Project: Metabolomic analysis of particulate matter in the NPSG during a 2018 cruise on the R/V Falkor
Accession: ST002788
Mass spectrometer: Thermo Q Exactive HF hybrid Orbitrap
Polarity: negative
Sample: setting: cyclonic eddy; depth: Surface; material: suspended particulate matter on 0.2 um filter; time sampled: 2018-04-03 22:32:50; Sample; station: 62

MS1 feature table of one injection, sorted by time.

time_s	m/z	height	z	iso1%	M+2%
1008	61.017	3.7e5	-	-	-
1010	96.008	1.5e5	-	-	-
1010	96.056	1.3e5	-	-	-
1010	96.911	1.2e5	-	-	-
1010	228.089	1.0e5	-	-	-
1012	60.869	4.8e5	-	-	-
1013	134.035	5.5e5	-	-	-
1013	123.055	4.0e5	-	-	-
1013	161.046	2.2e5	-	-	-
1013	165.077	1.3e5	-	-	-
1013	150.030	1.1e5	-	-	-
1013	94.913	1.1e5	-	-	-
1013	129.091	8.5e4	-	-	-
1014	171.067	3.6e5	-	-	-
1014	61.027	2.8e5	-	-	-
1014	158.046	1.4e5	-	-	-
1014	133.059	9.6e4	-	-	-
1014	171.139	9.1e4	-	-	-
1015	61.017	5.3e5	-	-	-
1015	89.023	1.0e5	-	-	-
1016	219.175	3.5e5	-	-	-
1017	66.009	4.8e5	-	-	-
1017	180.958	4.1e5	-	-	-
1017	195.086	2.1e5	-	-	-
1017	80.011	1.9e5	-	-	-
1017	198.955	1.5e5	-	-	-
1017	185.082	1.2e5	-	-	-
1017	128.034	9.3e4	-	-	-
1018	227.306	1.9e5	-	-	-
1018	117.018	1.1e5	-	-	-
1019	213.084	2.1e5	-	-	-
1019	213.149	8.9e4	-	-	-
1019	95.979	1.3e5	-	-	-
1019	61.009	1.1e5	-	-	-
1019	174.101	1.1e5	-	-	-
1020	114.935	2.8e5	-	-	-
1020	203.093	2.0e5	-	-	-
1020	190.073	1.3e5	-	-	-
1020	271.075	1.1e5	-	-	-
1020	166.061	1.0e5	-	-	-
1021	73.028	2.2e5	-	-	-
1021	166.054	1.1e5	-	-	-
1021	253.077	1.0e5	-	-	-
1022	61.002	3.7e5	-	-	-
1022	129.091	9.6e4	-	-	-
1023	146.035	1.5e5	-	-	-
1023	289.130	1.2e5	-	-	-
1023	152.045	1.2e5	-	-	-
1023	123.019	9.5e4	-	-	-
1023	231.087	7.9e4	-	-	-
1024	129.018	9.4e4	-	-	-
1025	147.029	1.1e5	-	-	-
1026	96.008	1.3e5	-	-	-
1027	135.055	1.9e5	-	-	-
1027	125.899	1.2e5	-	-	-
1028	348.870	9.8e4	-	-	-
1030	92.024	5.1e5	-	-	-
1030	140.046	1.2e5	-	-	-
1030	157.015	1.0e5	-	-	-
1030	92.959	9.1e4	-	-	-
1030	160.062	8.8e4	-	-	-
1031	122.035	5.6e5	-	-	-
1031	65.013	5.3e5	-	-	-
1031	131.035	4.7e5	-	-	-
1031	144.056	2.1e5	-	-	-
1031	146.071	1.9e5	-	-	-
1031	61.009	1.7e5	-	-	-
1031	69.008	1.5e5	-	-	-
1031	60.973	1.5e5	-	-	-
1031	111.019	1.3e5	-	-	-
1031	139.050	1.3e5	-	-	-
1031	60.976	1.2e5	-	-	-
1031	249.970	1.1e5	-	-	-
1032	108.019	2.4e5	-	-	-
1032	113.035	1.2e5	-	-	-
1033	173.082	1.6e5	-	-	-
1033	110.043	1.4e5	-	-	-
1033	272.924	1.1e5	-	-	-
1033	155.071	7.6e4	-	-	-
1034	108.044	6.7e4	-	-	-
1037	87.019	8.9e4	-	-	-
1037	187.097	7.4e4	-	-	-
1038	129.091	1.3e5	-	-	-
1038	103.039	8.2e4	-	-	-
1039	100.039	1.4e5	-	-	-
1039	94.913	1.1e5	-	-	-
1039	165.077	9.7e4	-	-	-
1040	227.306	2.0e5	-	-	-
1040	238.892	1.4e5	-	-	-
1041	137.940	9.2e4	-	-	-
1042	61.009	1.8e5	-	-	-
1042	60.974	1.8e5	-	-	-
1042	348.870	9.0e4	-	-	-
1043	90.009	2.2e5	-	-	-
1043	198.078	1.8e5	-	-	-
1043	185.082	1.1e5	-	-	-
1043	108.039	9.6e4	-	-	-
1043	158.046	9.1e4	-	-	-
1043	193.073	8.5e4	-	-	-
1044	189.078	2.7e5	-	-	-
1044	96.008	1.5e5	-	-	-
1044	135.055	1.1e5	-	-	-
1044	198.956	7.2e4	-	-	-
1045	94.029	1.2e5	-	-	-
1045	174.066	1.1e5	-	-	-
1046	60.974	1.5e5	-	-	-
1047	146.035	1.3e5	-	-	-
1047	238.949	1.2e5	-	-	-
1047	87.019	8.4e4	-	-	-
1048	133.059	9.9e4	-	-	-
1049	346.872	1.3e5	-	-	-
1050	61.027	2.3e5	-	-	-
1050	191.975	1.3e5	-	-	-
1050	190.073	1.2e5	-	-	-
1051	166.054	1.1e5	-	-	-
1052	249.970	1.1e5	-	-	-
1053	129.018	9.5e4	-	-	-
1055	213.149	1.2e5	-	-	-
1055	113.034	8.8e4	-	-	-
1056	61.003	2.7e5	-	-	-
1057	150.030	1.3e5	-	-	-
1057	110.043	9.2e4	-	-	-
1058	84.008	1.4e5	-	-	-
1058	94.913	1.0e5	-	-	-
1060	133.051	3.9e5	-	-	-
1060	96.008	1.2e5	-	-	-
1061	61.010	1.4e5	-	-	-
1061	64.000	1.2e5	-	-	-
1062	162.066	3.2e5	-	-	-
1062	133.040	2.4e5	-	-	-
1062	113.035	1.3e5	-	-	-
1063	227.303	1.8e5	-	-	-
1063	69.008	1.5e5	-	-	-
1063	348.870	1.3e5	-	-	-
1063	143.070	9.6e4	-	-	-
1064	206.952	1.9e5	-	-	-
1065	146.035	1.6e5	-	-	-
1065	84.019	8.9e4	-	-	-
1066	204.089	8.8e4	-	-	-
1067	133.984	2.9e5	-	-	-
1067	61.027	2.2e5	-	-	-
1067	213.073	1.1e5	-	-	-
1068	128.034	1.3e5	-	-	-
1068	193.072	1.0e5	-	-	-
1068	129.018	9.3e4	-	-	-
1068	155.071	9.2e4	-	-	-
1069	95.979	1.0e5	-	-	-
1070	65.997	4.7e5	-	-	-
1070	110.035	3.9e5	-	-	-
1070	125.035	3.6e5	-	-	-
1070	121.040	3.4e5	-	-	-
1070	152.046	2.7e5	-	-	-
1070	96.008	1.8e5	-	-	-
1070	123.019	1.5e5	-	-	-
1070	120.019	1.5e5	-	-	-
1070	138.030	1.5e5	-	-	-
1070	135.055	1.3e5	-	-	-
1070	178.062	1.0e5	-	-	-
1070	213.089	8.4e4	-	-	-
1071	148.961	4.2e5	-	-	-
1071	87.019	8.3e4	-	-	-
1072	67.029	1.4e5	-	-	-
1073	61.017	5.7e5	-	-	-
1073	256.947	1.5e5	-	-	-
1073	100.039	1.3e5	-	-	-
1073	107.037	1.2e5	-	-	-
1073	135.030	9.9e4	-	-	-
1075	272.924	1.1e5	-	-	-
1075	322.919	8.9e4	-	-	-
1076	96.056	2.2e5	-	-	-
1076	94.029	1.3e5	-	-	-
1076	160.062	9.2e4	-	-	-
1078	60.870	5.5e5	-	-	-
1078	60.980	1.9e5	-	-	-
1078	227.304	1.7e5	-	-	-
1078	80.011	1.2e5	-	-	-
1079	190.974	2.8e5	-	-	-
1079	192.972	1.6e5	-	-	-
1080	161.082	1.6e5	-	-	-
1080	166.054	9.5e4	-	-	-
1081	105.959	1.4e5	-	-	-
1082	243.124	9.0e4	-	-	-
1083	157.051	4.1e5	-	-	-
1083	119.024	2.4e5	-	-	-
1083	185.082	1.7e5	-	-	-
1084	144.056	2.0e5	-	-	-
1085	210.078	9.8e4	-	-	-
1086	99.019	2.5e5	-	-	-
1086	227.301	1.8e5	-	-	-
1086	84.008	1.2e5	-	-	-
1086	94.004	8.7e4	-	-	-
1088	129.018	1.0e5	-	-	-
1089	61.027	2.4e5	-	-	-
1089	166.054	1.0e5	-	-	-
1090	61.009	1.8e5	-	-	-
1090	143.070	1.2e5	-	-	-
1091	81.045	4.6e5	-	-	-
1091	134.981	2.8e5	-	-	-
1091	213.149	1.2e5	-	-	-
1091	134.071	1.2e5	-	-	-
1091	228.089	1.1e5	-	-	-
1091	188.057	9.4e4	-	-	-
1091	87.019	8.1e4	-	-	-
1092	61.036	1.9e5	-	-	-
1092	96.056	1.5e5	-	-	-
1092	146.035	1.5e5	-	-	-
1092	96.911	9.2e4	-	-	-
1092	110.024	8.3e4	-	-	-
1092	249.970	1.2e5	-	-	-
1093	198.078	2.0e5	-	-	-
1093	165.077	1.5e5	-	-	-
1093	203.093	1.2e5	-	-	-
1093	108.056	1.2e5	-	-	-
1093	178.061	1.1e5	-	-	-
1093	117.018	1.0e5	-	-	-
1093	289.130	1.0e5	-	-	-
1093	135.030	7.5e4	-	-	-
1095	125.899	1.3e5	-	-	-
1095	198.955	1.0e5	-	-	-
1095	85.028	8.6e4	-	-	-
1096	138.030	1.3e5	-	-	-
1097	95.024	4.1e5	-	-	-
1097	84.019	1.1e5	-	-	-
1099	147.067	3.1e5	-	-	-
1099	135.055	1.6e5	-	-	-
1100	96.959	5.1e5	-	-	-
1100	346.872	1.5e5	-	-	-
1100	95.979	1.3e5	-	-	-
1100	157.015	1.2e5	-	-	-
1101	93.008	2.7e5	-	-	-
1101	111.019	2.4e5	-	-	-
1101	69.008	2.0e5	-	-	-
1101	127.050	1.9e5	-	-	-
1101	227.303	1.9e5	-	-	-
1101	150.030	1.8e5	-	-	-
1101	120.019	1.2e5	-	-	-
1101	219.088	9.4e4	-	-	-
1101	155.999	6.5e4	-	-	-
1102	230.967	8.5e4	-	-	-
1103	89.023	1.6e5	-	-	-
1104	60.967	5.3e5	-	-	-
1105	159.067	4.7e5	-	-	-
1105	61.017	3.7e5	-	-	-
1105	149.046	2.8e5	-	-	-
1105	187.062	2.6e5	-	-	-
1105	191.057	1.5e5	-	-	-
1105	143.070	1.3e5	-	-	-
1105	94.913	1.1e5	-	-	-
1105	150.066	5.0e5	-	-	-
1105	171.067	4.8e5	-	-	-
1105	175.062	4.7e5	-	-	-
1105	123.055	4.0e5	-	-	-
1105	110.035	4.0e5	-	-	-
1105	124.051	3.7e5	-	-	-
1105	137.035	3.4e5	-	-	-
1105	177.077	3.0e5	-	-	-
1105	202.073	2.4e5	-	-	-
1105	166.061	2.2e5	-	-	-
1105	60.975	2.1e5	-	-	-
1105	101.034	1.7e5	-	-	-
1109	203.093	1.1e5	-	-	-
1110	101.023	1.6e5	-	-	-
1110	138.030	1.5e5	-	-	-
1110	110.024	1.1e5	-	-	-
1110	87.019	1.0e5	-	-	-
1111	60.975	1.8e5	-	-	-
1111	61.009	1.7e5	-	-	-
1113	90.009	1.2e5	-	-	-
1113	133.059	1.2e5	-	-	-
1113	94.029	1.1e5	-	-	-
1115	61.027	2.3e5	-	-	-
1116	227.304	2.0e5	-	-	-
1116	84.008	1.2e5	-	-	-
1117	127.039	1.6e5	-	-	-
1117	289.129	9.2e4	-	-	-
1118	198.956	1.0e5	-	-	-
1118	171.138	9.8e4	-	-	-
1118	213.149	9.3e4	-	-	-
1120	60.974	1.4e5	-	-	-
1122	60.957	2.9e5	-	-	-
1122	174.974	9.5e4	-	-	-
1122	125.899	9.4e4	-	-	-
1125	215.092	1.5e5	-	-	-
1129	60.974	1.4e5	-	-	-
1129	129.018	1.3e5	-	-	-
1129	188.954	9.3e4	-	-	-
1129	171.102	7.5e4	-	-	-
1130	66.009	4.8e5	-	-	-
1130	108.019	4.3e5	-	-	-
1130	110.035	4.2e5	-	-	-
1130	121.040	3.8e5	-	-	-
1130	111.055	3.7e5	-	-	-
1130	138.066	3.3e5	-	-	-
1130	97.040	3.2e5	-	-	-
1130	96.008	2.3e5	-	-	-
1130	138.030	2.3e5	-	-	-
1130	113.035	2.1e5	-	-	-
1130	161.046	1.8e5	-	-	-
1130	150.030	1.6e5	-	-	-
1130	123.019	1.5e5	-	-	-
1130	164.046	1.5e5	-	-	-
1130	85.028	1.4e5	-	-	-
1130	140.046	1.3e5	-	-	-
1130	94.913	1.3e5	-	-	-
1130	67.029	1.2e5	-	-	-
1130	133.059	9.3e4	-	-	-
1130	96.056	1.4e5	-	-	-
1130	105.959	1.1e5	-	-	-
1130	156.056	8.5e4	-	-	-
1131	118.040	4.9e5	-	-	-
1131	205.072	1.8e5	-	-	-
1131	216.089	1.7e5	-	-	-
1131	192.972	1.1e5	-	-	-
1131	203.093	1.1e5	-	-	-
1131	143.070	1.1e5	-	-	-
1132	144.056	1.5e5	-	-	-
1132	64.000	1.4e5	-	-	-
1132	174.067	9.2e4	-	-	-
1132	176.046	8.3e4	-	-	-
1134	256.947	1.3e5	-	-	-
1134	107.037	1.1e5	-	-	-
1134	193.072	8.3e4	-	-	-
1137	188.057	1.0e5	-	-	-
1138	61.002	3.4e5	-	-	-
1138	60.957	2.2e5	-	-	-
1138	272.925	1.2e5	-	-	-
1138	166.054	8.9e4	-	-	-
1140	60.974	1.6e5	-	-	-
1140	135.970	1.5e5	-	-	-
1140	129.091	1.3e5	-	-	-
1140	103.039	1.1e5	-	-	-
1140	60.978	1.0e5	-	-	-
1141	121.051	5.7e5	-	-	-
1141	171.067	4.5e5	-	-	-
1141	157.051	3.9e5	-	-	-
1141	216.089	1.7e5	-	-	-
1141	215.092	1.6e5	-	-	-
1141	96.911	1.4e5	-	-	-
1141	143.070	1.0e5	-	-	-
1142	90.009	3.3e5	-	-	-
1142	135.055	1.4e5	-	-	-
1142	120.019	1.4e5	-	-	-
1142	89.013	1.3e5	-	-	-
1143	60.870	5.6e5	-	-	-
1143	248.922	9.4e4	-	-	-
1143	93.033	2.6e5	-	-	-
1143	69.008	1.8e5	-	-	-
1143	127.050	1.6e5	-	-	-
1143	178.062	1.5e5	-	-	-
1143	191.057	1.3e5	-	-	-
1143	185.082	1.3e5	-	-	-
1143	107.037	1.2e5	-	-	-
1143	110.024	1.1e5	-	-	-
1143	95.979	1.0e5	-	-	-
1143	100.003	9.8e4	-	-	-
1144	66.009	4.2e5	-	-	-
1144	128.034	8.8e4	-	-	-
1145	60.974	1.4e5	-	-	-
1145	265.910	1.2e5	-	-	-
1145	249.970	1.1e5	-	-	-
1146	146.035	1.8e5	-	-	-
1146	190.073	1.5e5	-	-	-
1146	184.062	1.3e5	-	-	-
1147	61.017	5.7e5	-	-	-
1147	65.997	4.8e5	-	-	-
1147	107.024	4.5e5	-	-	-
1147	124.051	3.7e5	-	-	-
1147	97.040	2.9e5	-	-	-
1147	125.035	2.9e5	-	-	-
1147	93.008	2.7e5	-	-	-
1147	116.024	1.9e5	-	-	-
1147	172.062	1.8e5	-	-	-
1147	140.046	1.7e5	-	-	-
1147	110.043	1.6e5	-	-	-
1147	98.035	1.3e5	-	-	-
1147	72.992	1.3e5	-	-	-
1147	125.899	1.2e5	-	-	-
1147	174.067	1.1e5	-	-	-
1147	112.039	1.0e5	-	-	-
1147	171.138	9.8e4	-	-	-
1148	137.035	2.6e5	-	-	-
1149	96.959	4.7e5	-	-	-
1151	116.933	1.5e5	-	-	-
1151	198.956	1.2e5	-	-	-
1151	150.959	9.1e4	-	-	-
1152	213.073	1.1e5	-	-	-
1152	138.019	8.6e4	-	-	-
1153	227.303	1.8e5	-	-	-
1153	84.008	1.5e5	-	-	-
1153	339.905	1.1e5	-	-	-
1153	173.977	1.1e5	-	-	-
1153	164.082	1.1e5	-	-	-
1153	94.963	8.9e4	-	-	-
1153	214.081	8.6e4	-	-	-
1153	240.946	7.5e4	-	-	-
1154	243.123	7.4e4	-	-	-
1155	109.941	1.4e5	-	-	-
1155	110.043	1.3e5	-	-	-
1156	61.003	2.2e5	-	-	-
1156	101.034	1.5e5	-	-	-
